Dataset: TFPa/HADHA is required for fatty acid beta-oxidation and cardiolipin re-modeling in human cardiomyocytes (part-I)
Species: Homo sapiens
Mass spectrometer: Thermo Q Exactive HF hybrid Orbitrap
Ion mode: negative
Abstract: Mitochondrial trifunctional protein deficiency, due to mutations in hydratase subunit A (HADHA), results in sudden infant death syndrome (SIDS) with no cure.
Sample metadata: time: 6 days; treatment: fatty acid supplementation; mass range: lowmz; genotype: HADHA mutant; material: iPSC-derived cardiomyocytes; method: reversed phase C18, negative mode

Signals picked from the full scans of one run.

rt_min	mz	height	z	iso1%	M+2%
7.43	114.9350	2.1e5	-	-	-
7.45	212.0222	2.3e5	-	-	-
7.45	800.6187	1.5e5	1	32	-
7.45	707.5851	3.3e5	1	61	-
7.45	638.6107	2.3e5	1	43	-
7.45	693.5683	2.1e5	1	50	-
7.45	624.5941	2.0e5	1	49	-
7.45	507.3760	1.7e5	-	-	-
7.45	223.0197	1.5e5	-	-	-
7.45	173.1552	1.3e5	-	-	-
7.46	731.6312	2.4e5	1	50	-
7.46	291.0075	2.4e5	-	-	-
7.46	804.6045	1.5e5	-	-	-
7.46	788.6390	1.2e5	-	-	-
7.47	212.9244	1.5e5	-	-	-
7.48	284.9906	2.0e5	-	-	-
7.48	846.6614	2.0e5	-	-	-
7.48	305.0231	1.2e5	-	-	-
7.48	115.9195	9.4e5	-	-	-
7.48	223.0279	6.3e5	-	-	-
7.48	870.7055	3.9e5	1	51	15
7.48	212.0590	3.7e5	-	-	-
7.48	240.0585	2.9e5	-	-	-
7.48	695.6303	2.6e5	-	-	-
7.48	209.0040	1.9e5	-	-	-
7.48	358.9950	1.9e5	-	-	-
7.48	856.6889	1.8e5	1	60	-
7.48	149.0085	1.7e5	-	-	-
7.48	577.4151	1.7e5	-	-	-
7.48	176.6590	1.7e5	-	-	-
7.48	215.8997	1.5e5	-	-	-
7.48	212.0523	1.5e5	-	-	-
7.48	105.0446	1.4e5	-	-	-
7.48	720.6158	1.3e5	-	-	-
7.49	620.5985	5.1e5	1	48	-
7.49	241.0563	2.0e5	-	-	-
7.49	166.0396	2.0e5	-	-	-
7.49	118.0035	1.7e5	-	-	-
7.49	619.4620	1.4e5	-	-	-
7.49	297.0472	1.3e5	-	-	-
7.49	146.0349	1.3e5	-	-	-
7.49	369.1589	1.3e5	-	-	-
7.50	212.1306	7.9e5	-	-	-
7.51	109.0395	3.8e5	-	-	-
7.51	122.0347	2.3e5	-	-	-
7.51	780.5829	6.5e5	1	70	23
7.51	676.6256	4.4e5	1	46	-
7.52	690.6415	5.1e5	1	56	-
7.52	116.9713	3.1e5	-	-	-
7.52	117.0446	1.7e5	-	-	-
7.52	270.9749	1.7e5	-	-	-
7.53	650.6100	3.9e5	1	58	10
7.54	664.6258	5.1e5	1	46	12
7.54	640.5811	2.6e5	1	44	29
7.54	212.0967	1.5e5	-	-	-
7.55	212.0180	7.9e5	-	-	-
7.55	208.3532	1.4e5	-	-	-
7.56	689.5732	1.6e5	-	-	-
7.56	352.9781	1.3e5	-	-	-
7.57	212.9268	1.9e5	-	-	-
7.57	211.2279	1.8e5	-	-	-
7.59	116.9273	7.6e5	-	-	-
7.59	116.9333	1.2e5	-	-	-
7.60	122.0347	1.9e5	-	-	-
7.62	465.4678	7.7e5	1	32	5
7.62	156.0115	4.2e5	-	-	-
7.62	143.9903	2.1e5	-	-	-
7.62	159.9780	2.1e5	-	-	-
7.64	119.9458	4.0e5	-	-	-
7.64	212.0590	3.2e5	-	-	-
7.66	394.2631	6.5e5	-	-	-
7.67	212.0900	4.6e5	-	-	-
7.67	212.1345	4.7e5	-	-	-
7.68	122.0347	2.1e5	-	-	-
7.69	784.6238	3.6e5	1	54	-
7.69	708.6521	2.5e5	1	32	-
7.69	141.0522	1.7e5	-	-	-
7.69	705.5533	1.5e5	-	-	-
7.69	684.6094	1.3e5	-	-	-
7.69	711.6265	1.3e5	-	-	-
7.70	212.0556	2.6e5	-	-	-
7.70	212.9271	1.9e5	-	-	-
7.70	208.3537	1.5e5	-	-	-
7.70	171.0666	1.4e5	-	-	-
7.70	215.8960	1.3e5	-	-	-
7.70	212.0852	8.9e5	-	-	-
7.71	212.1305	7.9e5	-	-	-
7.71	212.0209	5.5e5	-	-	-
7.71	139.0059	3.2e5	-	-	-
7.72	719.5843	2.4e5	1	44	-
7.72	694.6362	1.9e5	-	-	-
7.73	112.9844	6.8e5	-	-	-
7.73	101.9325	5.9e5	-	-	-
7.73	733.6000	3.6e5	1	40	-
7.73	156.9800	3.5e5	-	-	-
7.73	450.3153	2.6e5	-	-	-
7.73	655.5920	2.1e5	1	51	32
7.73	619.4623	2.0e5	1	43	-
7.73	507.3759	1.9e5	1	19	-
7.73	819.6403	1.7e5	1	71	-
